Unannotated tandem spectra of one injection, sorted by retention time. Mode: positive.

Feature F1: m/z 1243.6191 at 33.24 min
1216.815	2
1212.898	10
1205.082	1
1199.669	5
1078.214	1
1049.494	6
952.043	1
937.331	1
884.297	2
855.953	1
771.628	2
654.894	3
635.954	1
624.399	3
623.376	46
622.354	100
621.366	89
620.286	7
604.276	3
576.731	1
566.542	4
565.440	6
510.240	2
509.160	9
497.924	2
454.232	2
453.262	2
434.205	4
431.441	2

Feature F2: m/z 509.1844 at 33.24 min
509.177	19
453.731	4
453.130	100
397.019	4
297.166	1
279.085	8
240.997	1
223.008	11

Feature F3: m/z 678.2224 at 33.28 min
650.366	3
621.319	4
565.243	4
509.168	8
493.577	2
453.102	5
390.447	3
291.232	5
278.222	2
253.280	2
247.205	5
203.167	3
184.073	100
133.086	18
126.883	2
121.066	4

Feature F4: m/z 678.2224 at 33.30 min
674.052	25
671.442	41
661.466	14
660.764	45
652.328	22
634.435	100
623.516	37
622.383	48
620.757	26
596.603	14
566.811	10
558.311	61
536.256	14
490.434	47
476.130	13
473.348	43
438.531	19
407.355	18
400.734	18
389.229	20
386.346	22
367.237	17
327.933	9
286.925	17

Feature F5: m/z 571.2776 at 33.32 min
567.573	6
556.353	6
555.714	8
553.680	9
548.303	7
515.288	15
514.084	6
500.306	9
459.348	17
402.254	8
343.410	14
309.274	12
285.209	100
283.345	5
269.284	8
225.127	14
221.171	9
217.205	4
211.208	8
205.131	8
201.221	7
185.216	4
184.187	11
164.888	4

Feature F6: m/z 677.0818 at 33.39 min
667.130	31
661.727	15
660.484	100
659.465	69
641.618	41
621.027	23
579.249	30
564.532	45
543.167	69
534.188	9
492.743	33
431.842	29
389.419	23
281.208	16
263.711	72
126.842	17

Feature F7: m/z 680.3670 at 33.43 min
668.355	14
663.752	3
662.502	4
646.786	15
639.476	11
623.180	7
622.323	4
621.430	100
585.237	8
396.447	15
311.169	6
244.892	3

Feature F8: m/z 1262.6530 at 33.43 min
1244.424	21
1242.943	6
1226.390	28
1202.922	6
1179.812	20
1128.029	9
1086.470	28
1071.469	7
952.425	76
951.078	100
946.647	36
915.442	10
890.527	14
888.459	5
800.789	7
766.272	9
747.704	6
626.764	6
591.087	7
580.641	4

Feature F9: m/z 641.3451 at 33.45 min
629.475	46
624.384	100
622.791	13
599.201	17
593.108	5
585.164	14
580.975	12
565.467	5
555.232	16
531.832	9
527.293	13
496.113	10
494.452	20
485.346	6
470.368	3
435.290	13
434.220	19
383.001	19
355.287	7
341.331	8
313.698	10
311.370	19
301.188	7
283.272	10
219.028	10

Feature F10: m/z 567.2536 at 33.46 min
567.253	100
511.190	74
510.185	27
509.170	9
455.128	46
454.128	23
453.204	6
453.107	12
428.495	4
420.962	4
399.068	14
379.096	28
378.094	25
377.091	12
337.183	12
336.181	13
335.174	5
298.128	6
295.213	4
281.120	26
280.118	42
279.114	33
273.212	24
272.209	30
271.205	26
246.310	4
242.066	7
225.056	25
224.054	43
223.051	50
217.148	18
216.146	28
215.143	27
193.041	7
159.080	16
145.093	5

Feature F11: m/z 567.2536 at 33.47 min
511.197	100
510.203	26
509.180	1
503.539	2
455.171	5
454.176	3
378.134	2
377.192	2
337.137	10
336.146	7
335.083	3
281.172	3
280.043	2
279.132	2
273.128	4
272.175	5
271.199	4
243.202	1
242.213	3
241.126	2
223.049	2
217.165	1
216.137	2
215.124	1

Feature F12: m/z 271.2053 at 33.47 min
254.844	2
216.876	2
215.162	100
213.238	2
203.090	4
187.098	6
173.204	1
159.073	56
145.153	3

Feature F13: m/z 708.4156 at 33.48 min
691.496	29
690.287	100
654.379	10
621.411	46
585.633	47
497.875	38
408.243	27
396.351	18
328.036	24
301.861	7
301.230	22
263.182	19
161.985	9

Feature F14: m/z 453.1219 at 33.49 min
397.057	100
297.094	1
279.102	6
241.116	3
222.992	23

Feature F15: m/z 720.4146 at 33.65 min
712.618	29
711.292	47
703.427	12
702.604	26
684.319	31
646.351	13
636.468	13
630.150	45
621.406	99
620.789	18
573.817	18
558.267	28
520.108	10
515.965	15
515.213	100
513.345	31
484.928	14
463.198	63
419.151	9
401.675	19
341.275	57
315.998	56
233.224	8
170.027	7

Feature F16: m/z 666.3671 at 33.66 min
661.234	3
649.652	1
622.473	3
621.278	100
619.926	1
610.545	1
554.285	2
493.794	1
487.948	1
482.147	1
463.222	1
365.208	2
335.344	2
311.305	1

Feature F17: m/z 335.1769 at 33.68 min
317.272	2
305.154	3
304.000	1
293.258	3
291.240	2
289.067	1
283.215	3
280.884	14
279.059	100
277.167	10
272.262	2
271.227	38
269.258	2
255.202	4
249.156	3
243.185	33
237.117	1
223.796	1
223.002	18
215.211	7
213.158	6
205.056	5
199.138	3
197.185	4
193.063	3
159.063	5

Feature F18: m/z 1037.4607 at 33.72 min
1035.497	11
1029.228	100
1023.007	27
1019.293	92
995.806	51
987.429	33
979.459	17
978.104	21
973.553	55
951.572	92
950.284	58
937.965	12
935.734	92
921.631	50
878.973	25
828.385	16
811.321	35
788.186	62
719.928	17
713.973	45
698.537	27
689.202	29
681.258	34
632.366	11
620.374	19
572.826	13
557.065	37
538.277	12
476.955	15
427.214	28
415.886	17
406.180	21

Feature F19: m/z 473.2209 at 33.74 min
473.221	37
417.255	77
417.158	48
361.192	100
361.093	8
305.130	4
305.032	2
229.002	3
210.991	2
165.031	6
147.117	1
147.020	6
117.010	2

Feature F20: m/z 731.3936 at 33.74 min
675.111	7
643.290	100
642.082	4
619.268	6
497.927	5
464.096	6
276.967	7
235.080	6
205.981	6
184.072	45
123.947	6
111.921	6
111.091	8

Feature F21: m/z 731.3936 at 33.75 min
713.650	44
712.662	20
703.928	5
701.634	8
688.213	20
686.322	9
677.325	6
676.279	13
675.287	100
672.340	5
671.293	21
662.246	3
646.502	13
644.225	17
643.317	20
633.248	3
625.470	4
611.301	6
607.620	12
588.498	9
587.398	10
585.135	12
571.715	5
563.251	4
558.579	4
555.380	7
550.505	6
513.538	12
512.381	6
477.161	4
458.927	5
449.135	8
447.386	8
305.057	5
243.199	5
184.011	27

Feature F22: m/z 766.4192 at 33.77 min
758.115	3
756.221	3
750.599	1
749.537	28
748.486	100
747.736	10
730.387	1
724.427	2
722.971	1
722.108	1
716.520	1
711.155	2
710.278	30
707.490	16
706.314	1
698.950	2
685.390	3
684.344	3
683.266	7
681.329	2
668.538	30
667.874	2
650.224	1
643.448	3
625.590	4
621.480	3
612.677	1
502.313	3
499.347	1
491.027	2
482.294	1
406.324	4
394.301	1
375.363	2
362.330	1
184.049	4

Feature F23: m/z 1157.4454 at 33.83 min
1101.396	2
1005.482	2
962.259	2
818.757	2
685.230	100
684.233	15
683.227	9
669.198	11
668.203	3
640.131	2
635.876	2
629.157	3
557.169	2
534.581	2
481.081	7
465.778	2
412.055	2
400.244	2
317.056	5
224.827	2
215.854	2
203.781	2
166.950	2
136.838	2
128.920	2

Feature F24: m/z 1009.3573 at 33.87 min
953.964	4
953.335	100
952.443	28
951.367	2
897.289	20
896.344	5

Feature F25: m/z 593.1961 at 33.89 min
537.133	100
497.091	3
479.080	19
463.049	2
373.110	7
285.005	13
138.993	2

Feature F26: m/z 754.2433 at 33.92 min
685.393	3
671.167	28
656.480	4
655.495	7
631.129	5
613.113	7
571.469	7
567.890	3
552.931	3
352.976	3
331.000	2
307.852	3
255.914	2
233.907	3
196.812	3
184.073	100
146.982	8
120.948	3

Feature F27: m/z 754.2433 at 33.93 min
744.905	3
737.491	4
736.559	22
735.532	31
734.583	2
727.277	18
722.318	3
718.464	6
711.849	7
709.412	5
698.158	100
696.561	3
695.487	24
694.671	11
693.505	2
692.299	3
679.525	17
671.514	8
669.426	4
656.710	3
655.490	15
639.797	2
621.362	3
612.706	3
590.850	2
571.649	4
568.334	6
549.326	3
548.225	3
507.297	3
497.539	3
493.385	2
481.427	3
393.306	3
287.258	3
184.075	17

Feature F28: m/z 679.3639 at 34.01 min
663.501	67
662.425	100
661.628	28
638.769	23
627.501	11
624.832	4
624.205	17
621.432	34
620.268	10
619.536	7
616.844	5
606.651	5
595.159	9
587.469	8
556.341	5
541.358	8
531.910	8
514.519	10
507.505	16
495.497	12
491.419	6
482.417	5
472.433	10
469.365	6
443.270	8
430.482	8
410.341	6
407.462	11
383.299	15
379.336	9
370.271	5
349.153	8
340.130	8
327.208	6
323.269	6
184.084	27

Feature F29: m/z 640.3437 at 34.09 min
631.445	14
623.684	16
622.806	12
622.055	17
613.018	60
611.870	18
601.890	15
598.976	12
597.157	15
586.629	10
584.288	100
583.120	34
580.441	85
577.538	20
565.208	8
557.092	15
555.046	90
552.784	12
548.198	14
542.702	30
515.285	29
508.818	20
480.389	22
476.207	11
469.233	20
436.848	12
427.681	21
405.714	11
401.867	8
395.369	16
377.990	24
357.857	23
319.275	9
295.091	19
283.032	20
221.138	14

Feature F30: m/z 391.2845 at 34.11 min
373.282	3
333.191	2
319.229	1
279.079	100
260.993	28
259.733	2
250.944	1
166.969	15
149.835	1
148.951	75
113.079	29
71.051	7

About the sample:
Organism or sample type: Homo sapiens
MS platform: LTQ Orbitrap Velos
This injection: method: lipidomics LC-MS/MS, positive mode, C18 column, LTQ Orbitrap Velos; extract: MPLEx chloroform/methanol, organic phase (lipids); strain: Calu-3; treatment: pandemic H1N1 influenza virus (Cal04); time: 36 h; material: cultured lung cells, lipid extract
Study: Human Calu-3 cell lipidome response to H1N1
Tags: omics, lipidomics, H7N9
